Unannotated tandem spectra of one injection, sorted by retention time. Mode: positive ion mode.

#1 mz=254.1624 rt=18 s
BEGIN PEAKS
53.0401(731)
55.0571(561)
67.0547(352)
70.0672(10000)
71.0718(612)
82.0691(317)
84.0794(394)
96.0813(325)
97.0791(775)
98.0628(4419)
99.0665(662)
99.0960(207)
122.1003(1428)
123.1010(205)
125.0751(4741)
126.0762(224)
150.0948(421)
151.1275(226)
154.0759(606)
155.0756(306)
165.0896(246)
167.1219(1035)
168.1218(346)
195.1197(659)
198.1289(256)
223.1128(300)
END PEAKS

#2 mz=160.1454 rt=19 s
BEGIN PEAKS
53.0223(536)
55.0139(1132)
55.0382(10000)
56.0194(1630)
58.0487(6499)
60.0646(1047)
61.0093(2876)
64.0095(2698)
65.0172(2349)
68.0287(1709)
71.0397(9668)
72.0417(1812)
82.0400(2136)
86.0692(2039)
93.0233(1016)
118.0313(899)
130.9151(1902)
147.0571(1278)
END PEAKS

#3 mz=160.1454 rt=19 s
BEGIN PEAKS
55.0315(1348)
55.0572(1447)
56.0388(582)
56.0589(779)
58.0688(3342)
59.0759(649)
60.0869(550)
65.0403(1632)
70.0684(1064)
71.0636(10000)
72.0695(2363)
92.0498(298)
END PEAKS

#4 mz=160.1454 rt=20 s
BEGIN PEAKS
53.0435(436)
55.0326(1647)
55.0586(10000)
56.0405(1236)
57.0493(1484)
58.0691(2507)
65.0419(1554)
71.0649(4302)
72.0674(864)
73.0683(847)
77.0424(345)
104.9742(1429)
106.0692(787)
120.0632(609)
END PEAKS

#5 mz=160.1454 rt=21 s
BEGIN PEAKS
55.0553(1385)
55.0811(10000)
56.9916(1212)
57.0610(1222)
61.0165(887)
69.9908(1259)
71.0954(8984)
71.9634(575)
72.0998(3337)
72.9718(1381)
73.0967(492)
81.9996(1214)
85.0009(1008)
88.0849(2546)
88.9786(1600)
102.9620(614)
END PEAKS

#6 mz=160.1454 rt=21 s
BEGIN PEAKS
53.0169(469)
54.0367(346)
55.0341(1176)
55.0589(10000)
55.9387(2362)
57.9405(1298)
58.0696(2646)
59.0750(1476)
67.0479(919)
71.0665(2947)
72.0686(584)
72.0857(571)
82.9686(810)
84.9669(978)
86.9721(1331)
87.0794(959)
94.0772(781)
102.1048(667)
106.0793(745)
119.0809(645)
130.0739(645)
END PEAKS

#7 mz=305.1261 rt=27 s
BEGIN PEAKS
57.0433(5444)
67.0371(480)
71.0576(1128)
75.0562(328)
88.0853(4238)
89.0372(360)
91.0518(345)
116.0480(1337)
118.0647(360)
131.0437(314)
133.0747(345)
134.0605(693)
142.0628(455)
144.0426(5718)
145.0481(1126)
146.0597(7231)
147.0605(1433)
156.0371(685)
160.0750(969)
162.0688(644)
170.0577(1046)
172.0379(10000)
173.0433(972)
174.0518(1171)
175.0522(428)
185.0757(425)
186.0805(395)
187.0844(2302)
188.0872(573)
190.0476(681)
198.0997(424)
200.0334(710)
205.0794(539)
215.0831(361)
228.0944(359)
244.0839(336)
END PEAKS

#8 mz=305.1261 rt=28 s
BEGIN PEAKS
57.0177(3987)
58.0344(633)
71.0312(2267)
72.0136(1021)
88.0551(2382)
91.0222(423)
116.0126(1448)
117.0231(879)
119.0123(518)
131.0132(685)
132.0712(460)
144.0076(5542)
145.0094(2164)
146.0238(6187)
157.0361(708)
159.0569(424)
160.0355(487)
170.0197(468)
171.0189(432)
172.0027(10000)
173.0063(2124)
174.0186(456)
175.0262(510)
184.0276(624)
185.0307(966)
187.0097(741)
187.0477(2009)
188.0607(1515)
190.0099(1025)
199.9074(470)
199.9973(647)
200.0496(570)
213.0386(438)
216.0429(525)
218.0799(424)
243.0497(421)
END PEAKS

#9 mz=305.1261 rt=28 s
BEGIN PEAKS
57.0178(3765)
58.0212(464)
60.0140(713)
60.0507(386)
71.0316(611)
72.0144(401)
88.0558(2058)
89.0559(317)
90.0082(334)
93.0117(476)
116.0146(919)
118.0322(403)
134.0265(600)
144.0095(5386)
145.0108(417)
146.0248(6216)
156.0328(382)
158.0183(667)
159.0293(433)
160.0362(1694)
169.0392(327)
170.0431(417)
171.0152(605)
172.0030(10000)
173.0054(617)
174.0137(1006)
187.0142(412)
187.0511(2086)
188.0568(374)
190.0110(619)
199.9972(626)
204.8562(416)
213.0363(431)
236.0595(305)
242.0698(370)
243.0539(844)
END PEAKS

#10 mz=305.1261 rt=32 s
BEGIN PEAKS
68.1013(649)
83.0809(450)
89.0937(848)
91.1108(599)
116.1084(1658)
117.0952(426)
118.1256(1434)
119.1074(351)
134.1210(369)
144.1077(9858)
145.1125(1207)
146.1233(7476)
147.1038(428)
147.1237(411)
156.1029(440)
158.1238(609)
160.1404(422)
161.1382(490)
170.1411(374)
172.1031(10000)
173.1069(1666)
174.1198(1725)
175.1183(393)
185.1356(696)
186.1317(1293)
187.1209(447)
187.1517(944)
187.1673(416)
189.1286(955)
190.1141(689)
196.1284(374)
200.1001(483)
213.1269(556)
243.1520(1808)
244.1569(594)
288.1817(427)
END PEAKS

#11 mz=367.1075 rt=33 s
BEGIN PEAKS
112.1452(2959)
114.1246(1921)
115.1352(2241)
127.1338(1696)
130.1253(1504)
140.1328(1132)
146.1208(3159)
160.0837(1135)
171.1285(1135)
174.1399(1168)
176.0840(1606)
184.0803(1157)
185.1311(2334)
188.0814(1803)
193.0829(2939)
201.0511(1857)
216.0751(1985)
221.0784(1616)
230.1037(1462)
232.0940(2069)
237.0721(1389)
247.0557(1992)
260.1423(1963)
263.0926(1382)
268.9906(1207)
273.1190(2437)
273.1671(1514)
287.1227(1548)
288.1328(3396)
291.1294(1631)
291.1690(1482)
301.1010(1545)
316.1204(2896)
334.1352(5571)
352.1428(10000)
354.1436(2021)
END PEAKS

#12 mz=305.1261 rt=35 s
BEGIN PEAKS
57.0148(9165)
71.0268(3569)
88.0529(1354)
89.0020(2168)
95.0239(2139)
96.0202(1758)
114.0263(1266)
116.0138(1406)
118.0284(1075)
123.9978(1580)
131.0125(1320)
144.0067(9761)
146.0205(9390)
147.0268(1165)
156.0035(1316)
169.0139(1147)
170.0187(1221)
170.0405(1073)
172.0004(10000)
173.0052(1321)
173.0295(1180)
174.0175(1266)
185.0319(1433)
187.0455(2073)
189.0249(995)
190.0073(1070)
203.0391(1466)
213.0255(1650)
213.0361(1041)
214.0289(930)
223.9278(943)
231.0361(1081)
243.0427(1785)
272.0509(1411)
288.0725(2133)
293.0188(1669)
END PEAKS

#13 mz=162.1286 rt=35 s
BEGIN PEAKS
50.9935(509)
52.0035(454)
55.0239(862)
59.0421(897)
67.0218(230)
77.0049(8774)
78.0101(1243)
79.0200(1249)
80.0236(483)
81.0107(274)
91.0206(2610)
92.0215(1140)
93.0369(1825)
95.0262(435)
104.0088(495)
105.0222(1285)
106.0299(10000)
107.0307(1637)
116.9276(412)
117.0243(213)
118.0273(897)
119.0372(1041)
120.0430(1753)
121.0508(2239)
122.0527(805)
130.0227(232)
131.0336(490)
132.0428(2563)
134.0591(878)
146.0580(4517)
147.0649(1932)
148.0651(776)
END PEAKS

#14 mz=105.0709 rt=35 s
BEGIN PEAKS
49.9870(1199)
50.9941(10000)
51.9965(341)
77.0054(2336)
78.0081(251)
END PEAKS

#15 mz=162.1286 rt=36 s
BEGIN PEAKS
50.9924(1233)
54.0116(272)
56.9042(410)
65.0051(1501)
77.0059(10000)
78.0134(2390)
79.0184(1602)
80.0167(440)
84.9248(799)
90.0050(482)
91.0189(7026)
92.0146(941)
93.0342(3198)
94.0283(776)
94.0396(1019)
95.0271(346)
105.0200(2722)
106.0287(9233)
107.0387(553)
117.0224(687)
118.0288(1214)
119.0343(1880)
120.0441(887)
121.0508(3064)
122.0537(861)
131.0415(582)
132.0408(1908)
133.0439(599)
134.0551(302)
135.0653(636)
146.0563(6743)
147.0652(1790)
148.0719(492)
END PEAKS

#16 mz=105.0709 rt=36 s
BEGIN PEAKS
49.9858(1305)
50.9939(10000)
74.9887(231)
77.0064(1357)
END PEAKS

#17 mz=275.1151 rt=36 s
BEGIN PEAKS
57.0145(5981)
71.0293(762)
80.0172(925)
85.0279(824)
92.0161(884)
94.0286(726)
103.0182(2544)
108.0077(1473)
112.0470(995)
120.0412(1532)
128.0083(2498)
130.0263(1833)
131.0065(1746)
132.0076(808)
133.0128(3074)
144.0020(1056)
146.0183(4937)
147.0224(773)
148.0357(10000)
155.0231(2323)
156.0092(2698)
158.0213(5581)
158.0441(1238)
159.0256(1956)
173.0289(1272)
174.0102(2607)
175.0461(6494)
177.0500(764)
183.0159(4470)
183.9977(2588)
184.0173(1575)
195.0114(1263)
199.0326(2556)
201.0225(2505)
202.0072(742)
215.0135(626)
END PEAKS

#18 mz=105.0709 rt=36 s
BEGIN PEAKS
49.9851(1373)
50.9940(10000)
51.9972(201)
77.0064(1593)
78.0154(237)
END PEAKS

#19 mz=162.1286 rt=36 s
BEGIN PEAKS
65.0092(750)
68.0183(826)
77.0055(10000)
78.0111(1566)
79.0204(1385)
91.0191(2280)
92.0216(644)
93.0354(2617)
94.0371(347)
95.0391(548)
105.0247(1614)
106.0295(8691)
107.0322(447)
117.0234(1650)
118.0258(979)
119.0346(5728)
120.0444(1637)
121.0512(2607)
122.0607(1548)
122.0833(214)
130.0380(380)
131.0355(1339)
131.1641(243)
132.0456(2510)
133.0428(715)
134.0630(633)
145.0460(315)
146.0575(2866)
147.0665(3066)
160.0742(408)
END PEAKS

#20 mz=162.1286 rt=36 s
BEGIN PEAKS
50.9948(930)
52.0004(501)
63.9990(207)
65.0046(543)
75.9028(241)
77.0048(10000)
78.0118(642)
79.0214(500)
90.0113(544)
91.0176(4551)
92.0206(481)
93.0334(2374)
94.0184(460)
104.0118(427)
105.0191(1603)
105.0314(674)
106.0294(9517)
107.0334(1859)
108.0419(212)
117.0174(573)
118.0297(711)
119.0347(1163)
120.0399(1039)
121.0509(1132)
122.0485(226)
130.0316(432)
131.0330(1185)
132.0418(1992)
133.0455(706)
146.0558(2688)
147.0666(1687)
160.0714(231)
END PEAKS

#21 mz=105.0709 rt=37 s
BEGIN PEAKS
49.9860(2059)
50.9941(10000)
51.9965(499)
74.9895(232)
77.0045(1888)
78.0099(502)
103.0161(213)
END PEAKS

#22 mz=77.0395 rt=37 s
BEGIN PEAKS
49.9859(5508)
50.9938(10000)
51.9958(981)
53.0061(346)
60.9748(674)
62.9579(1532)
62.9960(229)
63.9664(583)
72.9716(219)
73.9797(381)
END PEAKS

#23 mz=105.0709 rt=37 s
BEGIN PEAKS
49.9859(1691)
50.9944(10000)
51.9975(773)
66.0124(283)
77.0056(2910)
78.0093(287)
END PEAKS

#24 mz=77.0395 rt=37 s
BEGIN PEAKS
49.9865(7192)
50.9943(10000)
52.0021(656)
53.0102(213)
62.9595(743)
63.9666(2477)
72.9723(678)
END PEAKS

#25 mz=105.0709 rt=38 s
BEGIN PEAKS
49.9863(1924)
50.9936(10000)
51.9965(547)
62.9909(427)
77.0057(2428)
79.0173(401)
END PEAKS

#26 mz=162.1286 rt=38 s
BEGIN PEAKS
50.9916(813)
54.0068(253)
59.0419(392)
65.0076(1660)
67.0101(401)
77.0053(9263)
78.0077(1715)
79.0024(235)
79.0208(1664)
84.9260(381)
91.0183(5811)
92.0234(612)
93.0354(2125)
94.0384(293)
105.0198(1213)
106.0284(10000)
107.0282(968)
117.0193(1045)
118.0277(687)
119.0335(1118)
120.0400(863)
121.0518(1233)
131.0340(1511)
132.0433(2778)
134.0571(1371)
144.0374(323)
146.0280(242)
146.0570(3245)
147.0654(2273)
END PEAKS

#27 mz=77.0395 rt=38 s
BEGIN PEAKS
49.9861(10000)
50.9394(653)
50.9937(7271)
53.0083(806)
62.9579(3601)
63.9671(5869)
64.9701(451)
73.9835(326)
END PEAKS

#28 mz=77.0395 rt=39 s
BEGIN PEAKS
50.0149(9492)
50.9686(1454)
51.0231(5552)
51.0769(203)
51.9772(764)
60.9720(685)
61.0101(872)
62.9900(6099)
63.0204(417)
63.9977(10000)
64.3077(242)
77.0382(1873)
END PEAKS

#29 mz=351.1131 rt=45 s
BEGIN PEAKS
57.0439(6450)
58.0477(1956)
98.0686(2505)
110.0710(2460)
146.0594(3625)
147.0638(1692)
158.0779(2460)
165.0981(1707)
177.0218(2634)
178.0201(1729)
185.0680(2072)
187.0858(1692)
188.0392(1644)
191.0583(1720)
200.0129(2023)
204.0407(3237)
205.0164(3328)
213.0646(4539)
214.0726(5942)
215.0475(2522)
216.0326(10000)
217.0386(4539)
218.0501(2385)
221.0114(2153)
221.0307(2054)
232.0606(1711)
234.0446(2076)
244.1315(1873)
254.0209(1838)
259.0466(2610)
262.0392(7183)
272.0776(2435)
280.0493(1724)
318.0791(2761)
336.0844(5557)
336.1016(3342)
END PEAKS

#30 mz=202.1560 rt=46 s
BEGIN PEAKS
65.0901(611)
68.0998(1263)
69.0855(2644)
75.0741(807)
87.0996(10000)
88.1017(1207)
91.1111(1582)
93.0972(1692)
103.0984(1159)
115.9561(385)
147.1439(559)
END PEAKS

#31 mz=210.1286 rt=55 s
BEGIN PEAKS
56.0478(1017)
59.0453(276)
70.0621(1340)
77.0251(875)
78.0345(403)
82.0626(323)
97.0857(905)
105.0357(806)
105.0747(433)
115.0529(1383)
127.8763(420)
128.0580(689)
131.0473(555)
141.0677(5967)
142.0758(793)
143.0826(415)
145.0485(714)
151.0515(1047)
153.0607(353)
154.0635(369)
155.0640(388)
156.0687(1192)
157.0760(486)
165.0405(399)
167.0713(2893)
168.0792(4670)
169.0867(10000)
170.0878(1016)
180.0782(647)
182.0957(2664)
183.0756(566)
183.0927(641)
193.0864(417)
194.0969(3391)
195.1020(1000)
210.1270(2017)
END PEAKS

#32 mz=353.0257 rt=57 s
BEGIN PEAKS
55.0529(261)
57.0450(2256)
98.0719(289)
112.0839(244)
146.0604(1592)
147.0685(2280)
157.0507(769)
172.0617(213)
173.0451(322)
173.0704(471)
174.0785(10000)
175.0792(1285)
182.0447(489)
185.0695(210)
199.0703(729)
200.0573(4458)
201.0587(397)
212.0974(245)
213.0856(287)
252.9967(738)
253.9650(341)
254.9942(706)
260.9603(464)
261.9488(239)
262.9607(636)
277.9886(310)
278.9795(549)
279.9867(246)
280.9685(515)
END PEAKS

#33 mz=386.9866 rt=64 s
BEGIN PEAKS
57.0458(3987)
86.0719(431)
98.0690(515)
172.0609(335)
180.0204(817)
181.0268(2080)
182.0316(841)
183.0225(868)
205.0913(308)
208.0402(10000)
209.0442(515)
210.0354(1678)
211.0384(462)
219.0992(374)
229.1419(425)
233.0323(459)
234.0180(4866)
235.0196(441)
236.0200(510)
246.0350(354)
247.0497(692)
247.9474(490)
262.9830(504)
271.9308(299)
286.9550(1477)
287.9307(344)
288.9534(1071)
296.9332(444)
300.9449(389)
310.9432(278)
312.9455(759)
314.9344(601)
314.9512(424)
315.9159(593)
325.9658(346)
327.9570(275)
END PEAKS

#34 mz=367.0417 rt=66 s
BEGIN PEAKS
57.0457(4146)
112.0839(261)
146.0592(997)
147.0672(2952)
148.0705(451)
157.0543(267)
159.0666(386)
171.0549(249)
172.0674(372)
173.0689(375)
174.0823(268)
185.0719(588)
186.0770(287)
187.0891(605)
188.0939(4045)
189.1030(318)
213.0686(663)
214.0752(10000)
215.0789(1109)
225.9648(304)
225.9853(1008)
227.9855(425)
233.9552(220)
235.9536(254)
235.9712(289)
251.9890(406)
253.9834(389)
261.9497(266)
267.0127(545)
268.0140(216)
269.0120(572)
276.9926(255)
277.9700(308)
279.9665(568)
292.9865(450)
294.9897(311)
END PEAKS

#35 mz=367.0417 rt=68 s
BEGIN PEAKS
57.0455(4404)
58.0532(556)
70.0615(362)
103.0493(237)
133.0525(415)
145.0493(303)
146.0613(293)
147.0680(2080)
148.0746(250)
149.1048(269)
159.0694(470)
171.0714(230)
173.0753(343)
174.0726(376)
184.0600(269)
186.0797(455)
187.0856(742)
188.0947(2406)
189.0978(889)
213.0660(370)
214.0750(10000)
215.0778(1057)
223.9610(275)
225.9893(405)
227.9843(735)
237.9808(254)
251.9873(573)
253.9905(546)
257.9672(273)
261.9507(257)
267.0105(903)
269.0078(1360)
292.0070(249)
292.9808(400)
294.9853(578)
340.0636(308)
END PEAKS

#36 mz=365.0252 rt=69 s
BEGIN PEAKS
57.0444(1454)
71.0587(596)
139.0428(373)
146.0557(472)
157.0525(612)
170.0849(514)
171.0647(729)
184.0637(1475)
186.0777(928)
198.0769(3257)
199.0693(494)
214.0714(485)
225.0773(1078)
233.9537(720)
235.9503(365)
235.9695(389)
237.9785(424)
239.0924(1431)
240.1015(1290)
248.9730(708)
249.9747(428)
250.9748(734)
261.9729(1642)
262.9815(5518)
263.9826(1968)
264.9799(10000)
265.9812(1188)
276.9962(2625)
278.0019(537)
278.9939(3337)
321.0276(392)
331.9853(363)
333.9836(406)
347.0120(2683)
349.0116(5210)
350.0175(731)
END PEAKS

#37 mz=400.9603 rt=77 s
BEGIN PEAKS
57.0454(4390)
80.0482(275)
112.0862(1267)
126.1272(364)
172.0630(1196)
173.0682(500)
184.0633(562)
185.0710(338)
186.0795(10000)
187.0824(1848)
223.9706(4521)
224.0914(371)
224.9788(3252)
225.9697(2913)
226.9776(2484)
227.0896(643)
249.9705(730)
250.9781(676)
251.9893(826)
252.9791(924)
263.9869(795)
264.9988(4114)
266.0042(2053)
266.9977(2089)
268.0047(1349)
280.0070(405)
289.9905(477)
291.9865(429)
303.0928(318)
306.0039(323)
313.8694(373)
330.8918(479)
331.8984(809)
344.9235(421)
346.9228(275)
400.9583(334)
END PEAKS

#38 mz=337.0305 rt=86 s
BEGIN PEAKS
57.0433(3477)
79.0517(675)
89.0587(393)
105.0664(412)
108.0511(392)
117.0554(498)
130.0623(1339)
131.0719(1748)
140.0409(351)
141.0532(547)
142.0598(355)
157.0740(754)
158.0820(10000)
159.0859(1049)
166.0844(381)
172.0682(381)
172.0953(549)
183.0770(491)
184.0610(9531)
185.0658(1552)
198.0761(717)
207.9724(400)
214.1618(396)
217.9568(583)
219.9605(457)
223.1423(364)
225.0985(352)
233.9484(382)
236.9950(881)
238.9982(1086)
244.9669(470)
246.9646(536)
262.9855(632)
263.9910(418)
264.9754(845)
279.9655(368)
END PEAKS

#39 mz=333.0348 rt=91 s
BEGIN PEAKS
57.0451(6538)
58.0499(556)
72.0566(239)
81.8869(252)
97.0314(230)
129.0579(758)
130.0643(278)
131.0710(208)
141.0570(222)
143.0712(528)
153.0539(241)
154.0618(482)
155.0715(630)
156.0811(274)
157.0539(728)
160.1122(472)
168.0693(258)
169.0532(858)
169.0751(3899)
170.0581(457)
170.0839(2854)
171.0851(243)
179.0610(435)
180.0722(486)
183.0571(491)
184.0658(416)
194.9599(235)
197.0705(2598)
198.0786(10000)
199.0836(1401)
202.1353(235)
237.9627(404)
244.9666(205)
246.9811(327)
263.9696(490)
END PEAKS

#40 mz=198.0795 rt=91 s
BEGIN PEAKS
53.0133(338)
55.0576(1538)
56.9460(1058)
76.0290(933)
77.0397(5205)
89.0407(707)
90.0474(429)
101.0375(1763)
102.0482(1317)
103.0493(451)
104.0525(2200)
115.0553(3855)
116.0539(901)
117.0575(1069)
127.0537(787)
128.0515(10000)
129.0560(9824)
131.0560(768)
140.0482(1400)
141.0594(1000)
142.0672(7793)
143.0780(1155)
152.0485(2615)
153.0535(2471)
154.0668(6006)
155.0604(2656)
164.0475(540)
168.0666(2367)
169.0450(701)
169.0755(9512)
170.0774(2500)
170.0947(1056)
179.0594(2542)
180.0624(242)
182.0585(350)
END PEAKS

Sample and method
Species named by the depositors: Marine sponges, algae and tunicates
Study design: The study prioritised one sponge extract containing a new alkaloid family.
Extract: n-BuOH partition of EtOH extract
Method: UPLC-QTOF MS/MS, Agilent 6545
Material: marine sponge n-BuOH extract
Data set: Marine Specimens Lab
